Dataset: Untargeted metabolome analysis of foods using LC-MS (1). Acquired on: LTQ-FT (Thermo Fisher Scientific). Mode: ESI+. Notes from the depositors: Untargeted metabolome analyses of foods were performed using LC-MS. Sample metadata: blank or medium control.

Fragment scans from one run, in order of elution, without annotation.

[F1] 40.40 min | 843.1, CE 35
strong (>30%): 783.2 418.6

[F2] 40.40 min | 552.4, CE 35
strong (>30%): 535.4 509.0 481.2 379.8
medium (5-30%): 490.0 350.7 221.4

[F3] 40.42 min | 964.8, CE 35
strong (>30%): 933.9 653.9

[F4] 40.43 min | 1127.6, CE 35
strong (>30%): 1105.6 1092.1 638.6
medium (5-30%): 761.8

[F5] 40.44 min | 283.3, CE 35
strong (>30%): 265.1 247.2 177.1
medium (5-30%): 239.3 237.3 225.2 213.1 171.1 164.9 163.0 149.2 135.1 133.2 109.1
weak (<5%): 262.5 241.8 240.9 211.1 207.2 194.9 157.1 82.9

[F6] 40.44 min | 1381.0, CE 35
strong (>30%): 713.6

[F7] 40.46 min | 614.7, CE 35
strong (>30%): 596.1 532.2
medium (5-30%): 551.2 423.0

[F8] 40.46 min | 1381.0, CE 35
strong (>30%): 1362.4

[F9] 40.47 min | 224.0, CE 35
strong (>30%): 207.1 182.9
weak (<5%): 165.3 154.1

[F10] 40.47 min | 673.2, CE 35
strong (>30%): 654.8 603.8 555.7 531.0 501.2 465.4
medium (5-30%): 626.9 417.1

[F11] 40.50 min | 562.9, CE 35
strong (>30%): 546.9 545.6 536.7 521.8 517.1 459.0
medium (5-30%): 527.5 481.1 455.2 445.1 416.4 311.8 301.1

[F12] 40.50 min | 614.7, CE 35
strong (>30%): 597.5 585.7 495.1 467.0 416.9 411.4
medium (5-30%): 573.0 541.3 521.2 487.0 439.3 381.1 207.7
